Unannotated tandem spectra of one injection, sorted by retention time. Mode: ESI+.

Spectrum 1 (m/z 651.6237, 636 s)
226.9515 12%
294.9384 11%
430.9176 11%
533.2587 12%
575.3008 32%
576.3079 16%
577.3088 16%
578.3121 10%
649.3392 100%
649.4492 15%

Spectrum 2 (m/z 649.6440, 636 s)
226.9496 34%
379.9131 21%
430.9002 23%
447.9072 22%
475.2465 19%
549.2750 17%
575.2983 100%
576.3074 35%
577.3106 23%
646.4720 24%

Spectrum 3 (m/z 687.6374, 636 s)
271.0787 53%
430.9030 51%
527.2042 74%
528.2177 71%
543.2371 57%
617.4362 53%
643.2922 99%
684.4375 100%
685.4438 72%
685.5545 54%

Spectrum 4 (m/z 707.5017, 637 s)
158.9611 64%
226.9501 100%
300.0665 48%
300.9717 69%
363.2508 43%
378.2834 41%
397.1221 44%
506.3595 47%
695.5092 44%
705.4793 60%

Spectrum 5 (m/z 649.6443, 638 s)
158.9624 26%
447.9050 27%
547.2691 30%
575.3008 77%
576.3052 46%
578.3195 30%
620.3032 30%
621.3030 29%
646.4741 100%
647.4768 62%

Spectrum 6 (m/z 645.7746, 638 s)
279.1921 53%
333.2029 100%
362.9252 37%
430.9178 35%
476.3336 41%
547.2906 47%
575.2996 85%
577.3055 55%
643.3531 43%
643.4484 47%

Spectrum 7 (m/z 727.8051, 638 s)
181.0314 36%
226.9476 65%
320.8608 60%
470.2490 100%
575.3965 40%
592.8204 33%
657.3043 36%
657.3673 38%
686.4343 35%
725.4794 41%

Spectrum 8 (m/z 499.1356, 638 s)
121.0688 11%
175.0134 15%
226.9512 100%
310.8864 9%
362.9278 30%
430.9135 14%
433.3437 9%
438.2385 9%
442.3028 9%
496.5666 12%

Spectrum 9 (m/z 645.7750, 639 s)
226.9473 40%
313.2733 44%
333.2057 68%
362.9228 28%
575.3036 51%
576.3044 40%
619.4030 29%
642.4278 30%
643.2876 33%
643.4500 100%

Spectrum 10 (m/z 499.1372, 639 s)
158.9631 23%
226.9520 100%
227.1311 11%
227.9636 12%
269.2099 10%
362.9244 21%
373.1112 12%
455.1434 11%
481.4046 12%
497.2368 13%

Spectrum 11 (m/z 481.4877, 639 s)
136.0856 5%
143.1425 5%
177.1117 5%
184.1064 5%
328.3600 6%
331.2144 6%
379.2005 6%
441.2965 100%
442.2994 28%
479.3768 5%

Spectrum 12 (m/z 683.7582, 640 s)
481.2701 20%
503.2422 71%
504.2502 35%
549.2822 26%
571.3881 22%
593.2759 41%
594.2850 53%
614.3383 24%
681.3307 100%
681.4537 22%

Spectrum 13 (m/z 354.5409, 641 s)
97.0654 11%
144.1509 14%
186.1810 11%
202.9950 11%
216.0514 8%
284.2941 100%
285.2954 18%
286.3043 9%
288.1555 9%
321.2451 9%

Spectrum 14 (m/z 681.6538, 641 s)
311.2944 17%
480.2494 22%
503.2425 30%
504.2496 29%
549.2882 35%
550.2899 20%
575.2697 21%
593.2737 100%
594.2765 35%
679.4774 16%

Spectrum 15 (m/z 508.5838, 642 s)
256.1266 6%
384.3304 16%
426.3404 7%
441.2980 24%
442.3058 9%
448.3183 8%
461.3600 11%
469.3647 28%
470.3662 15%
508.5803 100%

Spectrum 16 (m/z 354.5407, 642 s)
102.0946 16%
150.0878 20%
158.1544 17%
200.2383 17%
215.2193 20%
217.9748 20%
224.1693 19%
249.0927 16%
284.2941 100%
343.2128 18%

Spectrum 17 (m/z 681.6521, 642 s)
226.9543 26%
252.8752 28%
465.2268 43%
501.2232 24%
504.2480 48%
549.2881 30%
550.2819 32%
593.2753 100%
594.2808 33%
679.4703 40%

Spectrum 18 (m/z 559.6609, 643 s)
286.9586 46%
405.4716 40%
433.2029 79%
433.2533 45%
435.2577 81%
447.2205 45%
534.2505 58%
535.2744 54%
535.3083 96%
557.4327 100%

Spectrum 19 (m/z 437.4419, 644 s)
129.9889 66%
157.0858 61%
253.8673 64%
312.8158 73%
320.8585 82%
371.1588 99%
381.2039 64%
402.2647 68%
435.2937 100%
435.3471 62%

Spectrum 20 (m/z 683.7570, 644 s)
226.9552 39%
283.2708 37%
371.1284 35%
379.9094 37%
431.2882 33%
432.6611 35%
593.2736 40%
612.6892 34%
681.3206 100%
681.4658 33%

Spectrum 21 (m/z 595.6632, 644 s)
173.0827 32%
175.9545 32%
199.0975 35%
226.9493 39%
252.8809 32%
364.2534 43%
525.2959 42%
558.5554 39%
580.8365 33%
593.4395 100%

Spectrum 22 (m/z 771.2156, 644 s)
158.9630 34%
226.9500 100%
362.9225 46%
430.9134 54%
498.9061 32%
566.8903 34%
764.5719 23%
767.4936 22%
769.3823 24%
769.4824 26%

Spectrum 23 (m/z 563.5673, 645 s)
226.9522 64%
294.9421 37%
362.9270 100%
430.9143 73%
435.2512 22%
447.2152 22%
535.3028 32%
561.2802 56%
561.3344 36%
561.4008 61%

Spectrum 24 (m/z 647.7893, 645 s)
158.9629 30%
226.9492 26%
300.1905 18%
313.2748 33%
321.1971 18%
333.2007 34%
335.2172 50%
391.2477 37%
644.3786 19%
645.4744 100%

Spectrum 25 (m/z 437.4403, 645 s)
249.1626 54%
252.8665 53%
302.1783 57%
371.1660 98%
371.7496 59%
393.2034 60%
434.2869 86%
435.2052 76%
435.2438 100%
435.3427 55%

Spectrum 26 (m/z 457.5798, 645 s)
156.1385 33%
161.0430 34%
163.1150 39%
253.0659 32%
255.2101 32%
321.9536 32%
354.2263 32%
427.2976 32%
455.2792 68%
455.3249 100%

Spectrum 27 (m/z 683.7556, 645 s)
158.9658 83%
226.9541 87%
287.1382 66%
294.9484 67%
321.2578 60%
503.3028 100%
533.2723 62%
613.3463 72%
672.4133 62%
681.3255 60%

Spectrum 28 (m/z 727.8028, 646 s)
162.0976 75%
307.2217 81%
456.8362 84%
597.4198 78%
641.3564 88%
641.4052 78%
657.2930 76%
657.3487 99%
685.4459 100%
686.4402 88%

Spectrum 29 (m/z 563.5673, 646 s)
226.9528 88%
294.9370 32%
362.9245 40%
430.9168 58%
447.2233 29%
534.2725 29%
535.2858 33%
561.2531 41%
561.3273 31%
561.4086 100%

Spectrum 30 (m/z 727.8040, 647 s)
150.1298 54%
226.9461 100%
364.2573 54%
456.8491 47%
524.8301 52%
592.8218 48%
685.4274 53%
686.4510 52%
724.4826 87%
725.4717 53%

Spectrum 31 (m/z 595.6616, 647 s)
226.9506 41%
430.9167 22%
456.8373 22%
525.2917 24%
591.4641 21%
592.4019 19%
592.4627 100%
593.3055 21%
593.3727 22%
593.4423 69%

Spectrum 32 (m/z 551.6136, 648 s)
158.9667 8%
228.0246 28%
481.2603 20%
484.3428 9%
485.3419 10%
503.2476 12%
506.3224 100%
507.3235 28%
548.4157 8%
549.4150 11%

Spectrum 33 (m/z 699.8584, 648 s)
158.9652 29%
196.0942 57%
226.9524 50%
311.2935 15%
348.2483 100%
349.2544 22%
374.2695 20%
430.9152 62%
498.9008 27%
697.4467 18%

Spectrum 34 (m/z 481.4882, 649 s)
101.0601 7%
149.0225 10%
277.1093 7%
291.2219 7%
407.2054 7%
441.1698 9%
441.2983 100%
442.3020 46%
443.2998 7%
461.3591 7%

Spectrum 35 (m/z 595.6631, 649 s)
127.0363 37%
173.0788 40%
226.9488 83%
352.9055 40%
491.3362 40%
525.2926 49%
526.2900 74%
592.4739 60%
593.3203 100%
593.4335 37%

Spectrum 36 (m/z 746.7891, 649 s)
200.9511 54%
226.9525 75%
438.2616 90%
498.2831 67%
506.2632 100%
507.2627 77%
534.2589 85%
536.2512 57%
537.2630 56%
743.4885 83%

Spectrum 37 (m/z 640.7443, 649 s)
95.0826 48%
134.9996 39%
226.9489 84%
233.1595 42%
273.1852 45%
331.1816 58%
333.2036 100%
361.2316 61%
555.3855 53%
637.4724 46%

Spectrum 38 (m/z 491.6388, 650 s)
244.9464 45%
291.1874 46%
353.2637 49%
353.9222 47%
371.1850 48%
405.2157 46%
409.1543 75%
471.8146 51%
488.3363 51%
488.8356 100%

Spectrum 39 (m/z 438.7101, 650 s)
133.1104 57%
163.0079 67%
170.1100 54%
216.9275 66%
226.9515 54%
301.1719 57%
354.8511 67%
371.1589 100%
373.1695 54%
436.3745 56%

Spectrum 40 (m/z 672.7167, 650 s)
136.1159 62%
212.1048 68%
226.9480 100%
250.1733 79%
255.2031 63%
265.9641 60%
362.9255 92%
460.2244 69%
669.4594 64%
670.4075 78%

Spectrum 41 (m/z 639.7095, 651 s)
158.9637 43%
244.1157 32%
294.9341 31%
362.9361 31%
507.4028 36%
563.2977 38%
569.3157 100%
636.3847 41%
636.4784 40%
636.5251 41%

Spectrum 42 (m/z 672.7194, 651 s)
158.9615 78%
257.0922 43%
362.9290 49%
621.2241 45%
640.4417 44%
640.9315 56%
653.2494 62%
669.4661 100%
669.5474 56%
670.4806 74%

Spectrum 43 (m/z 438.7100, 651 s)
181.0495 76%
197.9724 93%
212.2376 78%
215.2599 89%
231.0760 76%
243.1183 72%
271.1589 96%
301.9763 83%
315.1670 85%
371.1658 100%

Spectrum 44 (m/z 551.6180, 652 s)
113.0508 54%
188.0962 55%
199.0924 65%
226.2472 56%
280.2350 51%
313.2861 52%
376.9371 51%
481.2623 62%
549.3372 100%
551.6218 64%

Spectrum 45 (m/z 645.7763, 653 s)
158.9627 40%
301.1722 27%
313.2725 29%
319.2224 25%
333.2000 67%
533.3846 32%
642.4191 37%
642.4521 29%
643.2856 34%
643.4496 100%

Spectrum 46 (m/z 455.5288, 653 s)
177.1138 83%
296.3284 73%
311.1898 88%
352.2979 75%
366.2624 80%
385.1832 72%
406.2076 75%
413.2579 100%
453.2033 78%
453.2924 78%

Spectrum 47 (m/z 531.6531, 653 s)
222.9101 27%
226.9468 43%
265.9576 27%
321.1825 35%
398.3661 27%
512.3907 34%
513.2979 33%
525.3312 27%
529.3063 100%
529.8271 39%

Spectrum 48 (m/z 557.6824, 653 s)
191.1588 10%
219.0975 8%
253.2160 8%
279.1913 100%
280.1935 20%
477.3855 10%
504.4694 9%
554.3681 14%
554.4163 10%
555.3980 11%

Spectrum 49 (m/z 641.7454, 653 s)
255.2305 11%
275.1466 7%
301.1693 9%
313.2736 7%
331.1862 9%
331.2133 7%
333.2018 18%
371.1560 7%
597.4058 7%
639.4104 100%

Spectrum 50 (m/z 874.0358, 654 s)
226.9520 23%
265.9672 17%
362.9275 18%
438.5041 16%
441.2964 90%
442.2977 41%
455.3104 100%
456.3117 23%
594.2495 18%
595.2539 29%

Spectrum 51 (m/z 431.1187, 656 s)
149.0234 11%
151.0714 7%
158.9657 8%
226.9506 100%
227.9521 10%
265.9709 7%
297.2611 7%
397.2317 6%
415.2597 10%
429.3181 17%

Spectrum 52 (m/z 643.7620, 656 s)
283.2580 52%
313.2697 85%
331.1875 98%
332.1862 69%
362.1824 35%
600.8254 39%
640.4358 100%
640.5888 35%
640.9542 43%
641.4243 84%

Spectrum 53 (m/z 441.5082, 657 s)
175.9689 3%
197.9856 4%
214.1250 3%
214.2502 4%
315.1533 3%
371.1666 5%
402.3851 4%
403.3490 4%
438.5017 100%
439.5068 50%

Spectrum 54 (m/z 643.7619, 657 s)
269.1042 39%
283.2589 60%
313.2787 46%
331.1873 74%
514.2426 52%
594.7770 38%
595.2888 68%
640.4175 100%
641.4365 44%
641.5023 49%

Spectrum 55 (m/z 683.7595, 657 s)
147.1159 61%
151.0930 57%
287.1290 60%
294.0923 65%
313.2813 65%
430.9107 78%
531.3673 68%
584.4575 100%
613.3368 69%
619.4506 76%

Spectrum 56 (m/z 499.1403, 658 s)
120.9870 10%
158.9617 29%
226.9496 100%
226.9921 10%
294.9373 15%
455.3138 57%
456.3124 35%
457.3177 16%
497.3084 11%
497.5719 11%

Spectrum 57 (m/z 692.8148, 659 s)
271.0787 5%
279.1884 9%
291.1109 5%
311.2874 7%
436.2822 100%
437.2846 24%
438.2922 8%
593.2720 7%
622.1166 5%
689.4871 6%

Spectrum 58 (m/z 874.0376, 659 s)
226.9480 13%
362.9248 11%
430.9160 12%
438.4997 31%
441.2961 100%
442.3051 38%
443.3012 13%
455.3144 98%
456.3122 31%
871.6625 11%

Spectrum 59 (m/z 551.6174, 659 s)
243.1359 69%
254.2852 72%
265.9669 63%
350.2278 64%
455.4384 60%
465.2397 75%
481.2581 58%
482.2681 100%
548.4258 61%
549.4094 96%

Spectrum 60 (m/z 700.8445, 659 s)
132.0991 13%
158.9626 28%
226.9513 75%
271.0803 16%
279.1907 25%
362.9252 25%
392.2765 100%
430.9117 74%
697.4521 19%
697.6635 13%

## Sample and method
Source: Cyanobacteria
MS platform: maXis
Preparation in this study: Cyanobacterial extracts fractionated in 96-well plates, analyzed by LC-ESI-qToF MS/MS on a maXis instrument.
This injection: method: LC-ESI-qToF MS/MS, maXis
Data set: Cyanobacteria
